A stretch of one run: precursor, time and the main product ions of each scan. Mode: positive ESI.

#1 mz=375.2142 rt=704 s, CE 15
peak(106.9523, 1000) peak(156.0832, 242) peak(251.9637, 226)

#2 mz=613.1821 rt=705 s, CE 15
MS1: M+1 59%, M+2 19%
peak(148.0688, 366) peak(267.0040, 417) peak(268.9931, 398) peak(355.0697, 415) peak(356.0695, 782) peak(357.0674, 1000) peak(358.0679, 486) peak(400.9799, 370) peak(402.9843, 564) peak(613.1774, 384)

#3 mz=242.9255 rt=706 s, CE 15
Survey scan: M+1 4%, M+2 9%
peak(124.0853, 1000) peak(127.0598, 977) peak(132.8724, 488) peak(134.1055, 791) peak(154.0601, 651) peak(170.0962, 651) peak(173.0661, 860) peak(202.1327, 512) peak(206.1944, 558) peak(224.2584, 1000)

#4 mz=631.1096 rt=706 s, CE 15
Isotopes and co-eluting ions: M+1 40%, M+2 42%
peak(303.0338, 66) peak(382.1219, 180) peak(410.0855, 76) peak(440.8433, 120) peak(524.1193, 95) peak(531.9879, 78) peak(561.3528, 66) peak(584.6230, 71) peak(607.2838, 80) peak(631.1130, 1000)

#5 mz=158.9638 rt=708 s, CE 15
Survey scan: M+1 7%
peak(119.0706, 1000) peak(143.0687, 406) peak(144.0764, 432) peak(146.0612, 478) peak(146.0946, 420)

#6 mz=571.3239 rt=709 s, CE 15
peak(313.3150, 820) peak(321.8059, 902) peak(324.3673, 902) peak(344.1965, 869) peak(344.2514, 738) peak(359.7677, 951) peak(397.3015, 836) peak(489.6584, 820) peak(532.6992, 1000) peak(543.1809, 754)

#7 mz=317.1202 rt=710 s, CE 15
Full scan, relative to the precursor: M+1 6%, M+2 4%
peak(175.0858, 628) peak(200.8640, 686) peak(209.9932, 486) peak(232.1316, 686) peak(232.2093, 600) peak(257.1772, 771) peak(284.2012, 514) peak(287.3383, 771) peak(303.0860, 600) peak(317.1245, 1000)

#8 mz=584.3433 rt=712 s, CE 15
peak(139.9168, 547) peak(226.9488, 358) peak(239.0157, 433) peak(245.0508, 490) peak(321.8608, 1000) peak(354.2216, 302) peak(541.2570, 302)

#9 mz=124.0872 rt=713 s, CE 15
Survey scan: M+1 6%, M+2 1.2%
peak(104.9361, 769) peak(105.0447, 520) peak(107.0616, 553) peak(111.0081, 1000) peak(114.0521, 648) peak(115.0129, 650) peak(124.0884, 910)

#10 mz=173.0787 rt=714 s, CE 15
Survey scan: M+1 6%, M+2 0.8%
peak(106.0653, 392) peak(110.0730, 379) peak(130.0691, 1000) peak(131.0730, 414) peak(133.8252, 811) peak(136.0868, 379) peak(142.0505, 396) peak(147.8283, 517) peak(148.0798, 431) peak(161.0725, 621)

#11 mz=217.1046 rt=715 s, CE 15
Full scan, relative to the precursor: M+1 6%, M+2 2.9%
peak(110.0596, 695) peak(120.0505, 458) peak(132.0656, 542) peak(148.0984, 813) peak(149.0771, 475) peak(150.1004, 559) peak(175.0957, 1000) peak(178.1371, 424) peak(203.1001, 458) peak(217.1054, 746)

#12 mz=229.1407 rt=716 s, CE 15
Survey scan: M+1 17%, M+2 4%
peak(145.0766, 449) peak(146.0930, 319) peak(159.0701, 464) peak(161.0828, 375) peak(171.0962, 493) peak(174.1009, 420) peak(191.0960, 536) peak(202.1364, 391) peak(214.0486, 449) peak(229.1413, 1000)

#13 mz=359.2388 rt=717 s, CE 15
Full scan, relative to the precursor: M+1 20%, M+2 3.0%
peak(102.9722, 228) peak(107.9825, 248) peak(119.1596, 238) peak(174.0652, 248) peak(199.8380, 233) peak(260.2789, 352) peak(268.9247, 217) peak(282.1315, 248) peak(337.7434, 217) peak(359.2407, 1000)

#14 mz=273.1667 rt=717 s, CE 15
peak(119.8500, 271) peak(129.0691, 238) peak(134.0564, 281) peak(137.0881, 217) peak(138.1034, 206) peak(180.0833, 217) peak(186.1042, 303) peak(203.2047, 379) peak(234.2084, 281) peak(273.1642, 1000)

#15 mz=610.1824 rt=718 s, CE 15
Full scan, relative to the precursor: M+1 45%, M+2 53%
peak(221.0827, 1000) peak(265.0213, 173) peak(266.9990, 755) peak(267.9958, 178) peak(281.0523, 502) peak(330.9412, 237) peak(355.0701, 649) peak(356.0714, 329) peak(416.0265, 169) peak(524.1327, 237)

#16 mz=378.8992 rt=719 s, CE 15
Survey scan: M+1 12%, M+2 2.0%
peak(223.7895, 359) peak(233.9830, 744) peak(271.1098, 564) peak(279.1242, 539) peak(283.1357, 385) peak(313.1238, 385) peak(321.1841, 1000) peak(341.3721, 590)

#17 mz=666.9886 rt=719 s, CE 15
peak(150.1784, 403) peak(158.9620, 329) peak(268.8553, 731) peak(283.2646, 667) peak(311.2918, 1000) peak(509.6008, 774) peak(626.3626, 339) peak(640.4376, 445) peak(658.7241, 318) peak(666.9904, 541)

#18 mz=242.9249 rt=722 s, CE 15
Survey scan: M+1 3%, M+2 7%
peak(115.0528, 394) peak(124.0852, 1000) peak(134.0928, 327) peak(142.0542, 787) peak(145.0770, 361) peak(156.0824, 344) peak(170.0843, 688) peak(173.9213, 541) peak(200.1178, 394) peak(215.1052, 394)

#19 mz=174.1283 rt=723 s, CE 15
peak(104.0484, 568) peak(104.8463, 432) peak(119.0587, 659) peak(132.0783, 795) peak(136.0988, 636) peak(144.0816, 568) peak(155.0750, 523) peak(158.0928, 446) peak(162.0953, 1000) peak(166.9094, 818)

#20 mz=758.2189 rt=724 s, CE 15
peak(207.0311, 262) peak(221.0862, 451) peak(221.0918, 324) peak(281.0507, 1000) peak(299.0572, 315) peak(341.0160, 415) peak(348.9822, 281) peak(349.9332, 238) peak(607.7344, 287) peak(721.8900, 342)

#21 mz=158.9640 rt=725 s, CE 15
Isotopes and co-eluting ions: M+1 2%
peak(100.9794, 510) peak(106.9416, 666) peak(107.9038, 745) peak(111.9148, 412) peak(120.8923, 412) peak(123.1565, 862) peak(128.9919, 549) peak(132.0671, 706) peak(143.0656, 392) peak(153.9419, 1000)

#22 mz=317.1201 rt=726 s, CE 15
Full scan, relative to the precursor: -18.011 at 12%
peak(110.1096, 489) peak(162.1050, 404) peak(216.1457, 468) peak(218.0419, 404) peak(239.8369, 404) peak(243.1660, 489) peak(255.9532, 404) peak(281.1422, 468) peak(312.3758, 404) peak(317.1198, 1000)

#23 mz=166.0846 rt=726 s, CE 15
peak(109.0777, 558) peak(122.0824, 514) peak(127.0839, 486) peak(128.0651, 886) peak(133.0635, 1000) peak(136.0761, 743) peak(140.0586, 943) peak(140.1062, 629) peak(150.0233, 533) peak(166.0807, 714)

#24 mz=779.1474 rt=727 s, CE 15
peak(242.9288, 610) peak(371.0438, 536) peak(390.8540, 707) peak(452.8820, 561) peak(487.1431, 854) peak(502.0154, 634) peak(531.0909, 536) peak(713.6724, 1000) peak(718.9234, 634) peak(779.1508, 683)

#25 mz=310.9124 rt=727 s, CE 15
peak(134.0185, 926) peak(218.7811, 963) peak(229.0926, 849) peak(252.8877, 1000) peak(268.1600, 852) peak(280.1499, 667) peak(283.2158, 704)

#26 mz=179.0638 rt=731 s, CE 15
peak(108.0053, 1000) peak(123.0430, 709) peak(135.0899, 709) peak(136.0820, 774) peak(136.9295, 637) peak(137.1086, 734) peak(139.0981, 871) peak(161.1109, 1000) peak(170.0960, 613) peak(179.0670, 644)

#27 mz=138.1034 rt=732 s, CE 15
peak(124.1128, 571) peak(138.1008, 1000)

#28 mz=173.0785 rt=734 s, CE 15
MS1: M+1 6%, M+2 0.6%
peak(115.0532, 667) peak(120.0369, 417) peak(131.0697, 944) peak(131.0844, 1000) peak(143.0473, 691) peak(144.1682, 828) peak(148.8981, 528) peak(155.0820, 639) peak(156.0659, 464) peak(158.0917, 917)

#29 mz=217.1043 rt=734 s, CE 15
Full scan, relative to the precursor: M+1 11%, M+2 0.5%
peak(123.0935, 275) peak(124.0892, 1000) peak(132.0663, 290) peak(134.1055, 348) peak(144.0788, 275) peak(168.0694, 420) peak(176.0993, 406) peak(182.9300, 275) peak(186.0981, 377) peak(217.1064, 406)

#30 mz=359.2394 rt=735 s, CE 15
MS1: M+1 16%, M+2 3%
peak(161.0842, 179) peak(163.0694, 146) peak(185.1096, 261) peak(185.1166, 144) peak(211.0948, 227) peak(246.1845, 146) peak(249.1689, 171) peak(290.2645, 130) peak(314.2137, 130) peak(359.2383, 1000)

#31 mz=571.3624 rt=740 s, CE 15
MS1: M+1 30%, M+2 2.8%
peak(106.9472, 623) peak(170.9377, 594) peak(203.8168, 594) peak(244.0254, 813) peak(244.8867, 906) peak(283.2657, 563) peak(298.9507, 719) peak(368.7701, 500) peak(371.1614, 1000) peak(488.4579, 813)

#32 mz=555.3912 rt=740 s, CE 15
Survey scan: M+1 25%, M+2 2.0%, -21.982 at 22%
peak(114.8938, 551) peak(132.9892, 551) peak(139.0759, 804) peak(216.9208, 424) peak(286.0849, 488) peak(313.1844, 1000) peak(320.9948, 466) peak(358.0605, 509) peak(371.0733, 509) peak(555.3924, 669)

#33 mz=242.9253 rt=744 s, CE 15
peak(109.0755, 786) peak(131.0757, 593) peak(159.0888, 679) peak(168.0638, 891) peak(176.1052, 850) peak(185.0692, 607) peak(185.1008, 750) peak(200.1182, 604) peak(206.1607, 1000) peak(215.1546, 607)

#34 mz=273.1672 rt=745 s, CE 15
peak(117.9970, 218) peak(133.0060, 226) peak(147.0917, 241) peak(182.1186, 384) peak(212.1441, 225) peak(230.1259, 233) peak(230.7847, 263) peak(231.1343, 241) peak(255.7277, 308) peak(273.1689, 1000)

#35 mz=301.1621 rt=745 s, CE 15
peak(191.1151, 219) peak(201.1169, 234) peak(243.1258, 328) peak(249.9419, 562) peak(252.1043, 263) peak(252.2175, 391) peak(256.1666, 391) peak(269.9419, 250) peak(278.0761, 281) peak(301.1618, 1000)

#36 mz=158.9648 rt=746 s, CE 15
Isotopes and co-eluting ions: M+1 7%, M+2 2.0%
peak(105.0419, 558) peak(120.0792, 457) peak(121.0762, 923) peak(130.0642, 442) peak(144.0789, 461) peak(145.0777, 346) peak(146.0969, 308) peak(147.0775, 615) peak(154.0685, 789) peak(156.0823, 1000)

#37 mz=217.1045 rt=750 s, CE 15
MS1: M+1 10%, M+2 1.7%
peak(106.0630, 495) peak(113.1555, 661) peak(122.0873, 875) peak(135.0919, 408) peak(136.0894, 536) peak(151.0309, 464) peak(161.1084, 1000) peak(173.1507, 515) peak(174.1025, 679) peak(191.0878, 428)

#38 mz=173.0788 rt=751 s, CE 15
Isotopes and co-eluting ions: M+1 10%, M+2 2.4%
peak(119.0747, 459) peak(130.0673, 1000) peak(136.0869, 424) peak(142.0692, 424) peak(144.0826, 541) peak(147.0905, 329) peak(147.1085, 365) peak(158.0800, 306) peak(159.0809, 529) peak(159.0931, 376)

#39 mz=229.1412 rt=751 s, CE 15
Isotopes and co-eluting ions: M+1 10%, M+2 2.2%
peak(119.0587, 560) peak(130.0667, 440) peak(132.0524, 460) peak(142.0896, 555) peak(148.0905, 1000) peak(159.1084, 460) peak(174.1298, 720) peak(213.8577, 780) peak(214.0801, 780) peak(229.1381, 820)

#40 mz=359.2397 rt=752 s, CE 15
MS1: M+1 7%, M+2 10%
peak(135.0944, 38) peak(160.1112, 88) peak(175.9061, 63) peak(261.1055, 63) peak(265.9351, 45) peak(273.1382, 47) peak(291.1029, 49) peak(313.7175, 61) peak(339.3158, 72) peak(359.2390, 1000)

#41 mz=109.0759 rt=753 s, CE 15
peak(100.1800, 1000)

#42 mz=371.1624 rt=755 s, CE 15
peak(104.9930, 689) peak(110.0546, 707) peak(116.9907, 368) peak(145.0276, 578) peak(147.0676, 378) peak(173.0846, 641) peak(218.1581, 422) peak(255.2326, 1000) peak(309.6865, 511) peak(360.3813, 444)

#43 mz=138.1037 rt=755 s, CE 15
peak(110.0821, 546) peak(130.9162, 605) peak(138.1008, 182) peak(138.1059, 1000)

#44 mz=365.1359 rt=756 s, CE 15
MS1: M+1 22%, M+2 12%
peak(146.0603, 790) peak(149.0985, 649) peak(156.1107, 895) peak(219.0058, 807) peak(299.7823, 807) peak(303.3653, 667) peak(303.8263, 1000) peak(326.1978, 737) peak(334.2169, 702) peak(347.3958, 667)

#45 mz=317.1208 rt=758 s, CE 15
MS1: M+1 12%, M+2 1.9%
peak(176.0585, 460) peak(185.1300, 702) peak(200.1094, 329) peak(214.1217, 417) peak(223.1315, 504) peak(261.0332, 636) peak(262.1565, 395) peak(272.2035, 460) peak(276.1252, 438) peak(317.1198, 1000)

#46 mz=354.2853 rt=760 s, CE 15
peak(172.1007, 652) peak(202.1587, 652) peak(280.1756, 1000) peak(307.1806, 870)

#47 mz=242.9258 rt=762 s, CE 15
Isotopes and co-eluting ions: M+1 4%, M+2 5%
peak(116.0589, 489) peak(123.1606, 755) peak(124.0833, 833) peak(132.0803, 489) peak(141.0575, 689) peak(150.0618, 844) peak(184.0823, 511) peak(200.1026, 533) peak(205.1438, 1000) peak(235.8033, 556)

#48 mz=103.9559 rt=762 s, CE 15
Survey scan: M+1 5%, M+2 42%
peak(103.4371, 1000)

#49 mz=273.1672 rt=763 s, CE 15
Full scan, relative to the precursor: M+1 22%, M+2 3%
peak(110.9989, 667) peak(123.0794, 667) peak(134.0356, 1000) peak(149.0264, 729) peak(160.1129, 479) peak(174.1298, 622) peak(176.1463, 521) peak(180.0833, 562) peak(195.0981, 708) peak(221.1082, 479)

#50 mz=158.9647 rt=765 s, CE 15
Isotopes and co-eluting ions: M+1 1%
peak(105.0436, 792) peak(116.0588, 264) peak(121.0804, 528) peak(132.0826, 1000) peak(133.0774, 340) peak(143.0778, 906) peak(157.0887, 528)

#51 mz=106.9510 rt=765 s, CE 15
peak(103.8175, 1000)

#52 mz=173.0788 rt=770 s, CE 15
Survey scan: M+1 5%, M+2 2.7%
peak(106.0681, 642) peak(113.0555, 509) peak(117.0590, 642) peak(133.0906, 1000) peak(144.0816, 828) peak(158.1006, 604) peak(159.1029, 453) peak(160.0859, 528) peak(161.0829, 472) peak(161.0966, 642)

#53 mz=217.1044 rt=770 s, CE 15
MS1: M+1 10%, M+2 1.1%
peak(107.0625, 511) peak(118.0676, 1000) peak(121.0750, 511) peak(135.0565, 511) peak(147.0957, 468) peak(161.1148, 553) peak(163.0965, 447) peak(176.1168, 468) peak(192.1121, 724) peak(217.1036, 787)

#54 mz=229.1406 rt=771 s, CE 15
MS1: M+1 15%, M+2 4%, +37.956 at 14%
peak(116.0518, 852) peak(144.0817, 881) peak(146.0600, 706) peak(158.0462, 1000) peak(161.1058, 1000) peak(173.1046, 824) peak(175.1003, 765) peak(184.0764, 704) peak(190.0846, 765) peak(229.1408, 971)

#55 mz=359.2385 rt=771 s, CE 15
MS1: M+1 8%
peak(120.0816, 95) peak(160.0123, 54) peak(173.1080, 121) peak(189.0738, 70) peak(228.1508, 86) peak(256.0954, 54) peak(259.8602, 48) peak(311.0082, 54) peak(322.6534, 125) peak(359.2391, 1000)

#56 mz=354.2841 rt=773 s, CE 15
peak(154.0812, 491) peak(164.0898, 405) peak(172.0856, 390) peak(187.0744, 390) peak(229.0766, 322) peak(255.1287, 305) peak(290.8740, 322) peak(301.1565, 661) peak(332.7298, 322) peak(343.9688, 1000)

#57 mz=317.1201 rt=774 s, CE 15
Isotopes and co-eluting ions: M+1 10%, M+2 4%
peak(132.0793, 252) peak(146.0929, 202) peak(172.0882, 212) peak(181.1336, 354) peak(208.1402, 162) peak(240.1147, 323) peak(251.1068, 222) peak(276.0258, 192) peak(295.7997, 182) peak(317.1222, 1000)

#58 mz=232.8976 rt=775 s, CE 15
peak(105.0684, 827) peak(106.0676, 569) peak(143.0735, 802) peak(174.1013, 628) peak(174.1062, 1000) peak(174.1268, 827) peak(174.2178, 351) peak(177.1507, 451) peak(188.9898, 576) peak(190.1214, 952)

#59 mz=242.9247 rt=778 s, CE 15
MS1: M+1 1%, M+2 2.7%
peak(145.0775, 729) peak(156.0761, 625) peak(161.1049, 708) peak(179.1938, 854) peak(183.0959, 812) peak(186.0772, 667) peak(195.0872, 667) peak(202.0922, 1000) peak(214.1621, 667) peak(217.0428, 583)

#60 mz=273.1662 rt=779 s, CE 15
peak(109.0788, 334) peak(158.0927, 306) peak(171.0661, 278) peak(180.0765, 501) peak(184.1088, 186) peak(202.1202, 195) peak(212.1241, 204) peak(231.1149, 204) peak(231.1331, 204) peak(273.1668, 1000)

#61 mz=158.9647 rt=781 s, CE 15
peak(108.8763, 528) peak(114.1168, 528) peak(115.0556, 633) peak(119.0348, 862) peak(121.0793, 556) peak(123.0793, 544) peak(125.0080, 862) peak(125.9031, 528) peak(129.1285, 917) peak(142.0642, 1000)

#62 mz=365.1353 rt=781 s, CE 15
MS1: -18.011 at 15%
peak(107.0746, 375) peak(148.0235, 536) peak(184.8858, 393) peak(230.7926, 411) peak(258.7614, 356) peak(288.2286, 447) peak(298.2726, 554) peak(334.2196, 1000) peak(334.3580, 447) peak(365.1305, 357)

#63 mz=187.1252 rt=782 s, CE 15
peak(107.0364, 298) peak(132.0788, 426) peak(146.0823, 596) peak(148.0749, 511) peak(149.0814, 638) peak(158.0948, 553) peak(160.0863, 1000) peak(172.0967, 532)

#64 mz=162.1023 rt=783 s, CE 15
peak(106.0657, 744) peak(107.0617, 975) peak(107.0716, 970) peak(109.0526, 616) peak(124.0895, 692) peak(130.0641, 564) peak(137.0935, 1000) peak(147.0917, 718) peak(150.0258, 564) peak(162.1049, 718)

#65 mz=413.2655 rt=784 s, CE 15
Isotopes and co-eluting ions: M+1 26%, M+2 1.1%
peak(111.0846, 1000) peak(115.0276, 758) peak(119.0857, 712) peak(175.1727, 591) peak(225.1405, 879) peak(249.1197, 667) peak(257.3148, 636) peak(290.8512, 636) peak(301.1455, 697) peak(317.0530, 621)

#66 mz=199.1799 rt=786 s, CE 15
peak(144.0814, 525) peak(146.9604, 444) peak(153.0944, 525) peak(168.0835, 485) peak(169.0708, 444) peak(173.1088, 687) peak(174.0929, 1000) peak(182.1170, 465) peak(184.1148, 505) peak(187.0854, 667)

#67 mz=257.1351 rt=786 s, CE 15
peak(115.0531, 356) peak(128.0636, 610) peak(134.1004, 593) peak(144.0562, 627) peak(154.9674, 372) peak(170.0991, 627) peak(171.0828, 1000) peak(199.1022, 559) peak(200.1056, 593) peak(215.1272, 525)

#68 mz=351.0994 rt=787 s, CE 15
peak(148.0878, 848) peak(149.0928, 318) peak(213.1063, 243) peak(217.0777, 228) peak(230.1395, 1000) peak(250.9671, 683) peak(270.2432, 174) peak(282.1474, 174) peak(293.1629, 197) peak(306.2188, 197)

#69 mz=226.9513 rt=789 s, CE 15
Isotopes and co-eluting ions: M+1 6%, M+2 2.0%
peak(123.1001, 512) peak(135.8259, 360) peak(148.0868, 1000) peak(173.1074, 458) peak(198.1042, 327) peak(199.1176, 381) peak(212.1153, 338) peak(212.8371, 588) peak(213.1167, 730) peak(214.0812, 371)

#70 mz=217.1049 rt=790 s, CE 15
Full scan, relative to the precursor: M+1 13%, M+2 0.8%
peak(107.0603, 478) peak(116.0615, 739) peak(130.0666, 609) peak(135.0893, 848) peak(156.0986, 543) peak(161.0762, 652) peak(161.0911, 630) peak(200.1027, 630) peak(204.1097, 630) peak(217.1048, 1000)

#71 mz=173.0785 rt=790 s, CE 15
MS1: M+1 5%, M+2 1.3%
peak(124.0732, 400) peak(128.1413, 1000) peak(132.0796, 333) peak(133.0795, 317) peak(146.0717, 467) peak(149.0852, 428) peak(156.0433, 267) peak(156.0808, 267) peak(158.0956, 267) peak(161.0801, 467)

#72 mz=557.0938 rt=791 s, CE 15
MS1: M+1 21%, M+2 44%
peak(158.9658, 229) peak(216.8370, 310) peak(216.9255, 195) peak(226.9559, 310) peak(250.1162, 177) peak(289.0471, 177) peak(363.0716, 195) peak(474.0637, 327) peak(482.1248, 327) peak(557.0918, 1000)

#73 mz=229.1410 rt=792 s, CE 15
peak(104.9339, 1000) peak(148.0862, 987) peak(149.0799, 540) peak(167.9330, 474) peak(172.0897, 618) peak(174.1259, 605) peak(189.1132, 496) peak(189.2050, 474) peak(204.7980, 472) peak(214.1102, 631)

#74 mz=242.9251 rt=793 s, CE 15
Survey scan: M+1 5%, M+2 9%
peak(100.1128, 1000) peak(107.0602, 655) peak(115.0445, 900) peak(116.0583, 960) peak(120.0815, 580) peak(124.0875, 780) peak(134.0994, 680) peak(143.0717, 560) peak(159.0755, 580) peak(172.1145, 560)

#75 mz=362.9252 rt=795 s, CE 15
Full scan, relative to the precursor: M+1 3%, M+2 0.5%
peak(107.0610, 294) peak(117.0705, 314) peak(158.9623, 1000) peak(184.1897, 431) peak(199.0982, 373) peak(225.1166, 294) peak(241.7276, 294) peak(247.1213, 765) peak(263.1591, 294)

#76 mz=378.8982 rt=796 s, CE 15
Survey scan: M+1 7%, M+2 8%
peak(134.0953, 877) peak(176.0398, 643) peak(184.1061, 848) peak(194.9980, 1000) peak(204.0949, 760) peak(212.1119, 731) peak(245.0747, 672) peak(279.1214, 877) peak(320.1377, 906) peak(338.3781, 614)

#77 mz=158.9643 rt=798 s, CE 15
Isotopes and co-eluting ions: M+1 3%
peak(116.0622, 348) peak(117.0485, 203) peak(121.0775, 462) peak(143.0725, 1000)

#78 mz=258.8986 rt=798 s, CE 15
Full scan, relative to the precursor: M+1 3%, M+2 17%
peak(115.0556, 610) peak(136.0894, 561) peak(143.0724, 902) peak(157.0886, 708) peak(174.0652, 780) peak(174.1171, 634) peak(198.1030, 561) peak(239.8527, 585) peak(246.2667, 854) peak(252.0624, 1000)

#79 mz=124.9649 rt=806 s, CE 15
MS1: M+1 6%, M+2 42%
peak(110.4125, 708) peak(113.0739, 1000)

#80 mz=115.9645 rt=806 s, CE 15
peak(104.2523, 1000)

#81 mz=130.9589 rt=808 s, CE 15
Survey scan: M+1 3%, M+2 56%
peak(113.9623, 318) peak(115.9645, 477) peak(117.9602, 1000) peak(122.9653, 633) peak(124.9662, 818) peak(126.9597, 586)

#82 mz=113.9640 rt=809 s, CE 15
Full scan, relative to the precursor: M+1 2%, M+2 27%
peak(104.8474, 1000) peak(106.8297, 459) peak(108.5571, 441) peak(108.6117, 618) peak(109.3631, 824) peak(110.8262, 529)

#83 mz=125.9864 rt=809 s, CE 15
peak(110.4079, 1000)

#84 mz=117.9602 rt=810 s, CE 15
peak(118.0839, 1000)

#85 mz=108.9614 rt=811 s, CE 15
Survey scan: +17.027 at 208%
peak(100.9564, 1000) peak(101.9513, 750)

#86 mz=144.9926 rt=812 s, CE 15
peak(102.0814, 1000) peak(106.8928, 349) peak(109.1379, 571) peak(111.0467, 508) peak(119.8374, 365) peak(128.0342, 651) peak(128.0625, 302) peak(129.0689, 460) peak(135.9289, 349) peak(143.0530, 460)

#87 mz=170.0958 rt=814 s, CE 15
peak(127.9561, 625) peak(130.0416, 1000) peak(131.9272, 475) peak(146.0965, 375) peak(153.0661, 625) peak(170.0951, 375)

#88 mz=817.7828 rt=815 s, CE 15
peak(167.0936, 622) peak(327.6728, 978) peak(464.1807, 533) peak(490.1678, 1000) peak(499.2379, 533) peak(522.1980, 533) peak(629.0998, 667) peak(670.6411, 645) peak(716.8315, 533) peak(748.4321, 533)

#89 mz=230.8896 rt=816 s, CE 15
peak(108.9604, 200) peak(114.9687, 226) peak(132.9032, 1000) peak(132.9079, 295) peak(149.9058, 461) peak(150.9151, 592) peak(150.9373, 252) peak(154.9022, 218) peak(157.0201, 209) peak(162.1268, 209)

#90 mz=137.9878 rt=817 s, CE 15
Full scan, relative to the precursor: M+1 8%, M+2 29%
peak(102.2905, 567) peak(105.5639, 357) peak(107.5832, 267) peak(109.2736, 1000) peak(113.4937, 321) peak(120.4814, 234) peak(130.6680, 617) peak(130.9434, 309) peak(132.5518, 383) peak(134.6442, 432)

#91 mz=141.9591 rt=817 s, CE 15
peak(110.5572, 81) peak(112.9268, 1000) peak(121.7759, 182) peak(126.6053, 120)

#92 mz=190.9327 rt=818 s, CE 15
peak(107.0483, 1000) peak(110.9758, 376) peak(132.8867, 203) peak(132.9043, 878) peak(134.0598, 432) peak(152.9073, 297) peak(162.9159, 307) peak(168.9247, 297)

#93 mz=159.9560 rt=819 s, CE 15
peak(103.0073, 1000) peak(114.9576, 724)

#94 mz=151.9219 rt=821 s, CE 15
peak(113.9638, 1000) peak(128.0639, 158) peak(134.0134, 263) peak(136.0388, 200)

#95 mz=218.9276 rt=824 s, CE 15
peak(115.9128, 577) peak(133.9142, 542) peak(136.9192, 348) peak(136.9321, 562) peak(142.9635, 603) peak(148.9169, 521) peak(150.9131, 685) peak(160.9909, 396) peak(191.0740, 1000) peak(196.9191, 729)

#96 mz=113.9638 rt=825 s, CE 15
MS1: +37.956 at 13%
peak(101.8913, 301) peak(102.2775, 442) peak(109.5007, 365) peak(109.7672, 1000)

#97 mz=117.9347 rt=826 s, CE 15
peak(100.2462, 751) peak(106.2262, 625) peak(111.1577, 1000)

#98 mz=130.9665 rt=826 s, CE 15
peak(102.0480, 1000)

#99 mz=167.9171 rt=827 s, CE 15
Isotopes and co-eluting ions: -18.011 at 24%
peak(108.9620, 347) peak(112.9565, 1000) peak(127.0524, 306) peak(130.9663, 306) peak(140.1798, 408) peak(141.9604, 286) peak(146.9922, 490) peak(152.0645, 510) peak(165.0714, 428)

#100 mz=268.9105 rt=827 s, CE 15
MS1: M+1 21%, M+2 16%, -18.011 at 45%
peak(132.9029, 1000) peak(136.0524, 562) peak(148.9208, 857) peak(149.9047, 606) peak(166.9322, 547) peak(168.9203, 414) peak(194.0990, 414) peak(206.9208, 443) peak(208.8974, 428) peak(230.9054, 473)

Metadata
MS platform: Waters SYNAPT G2-S
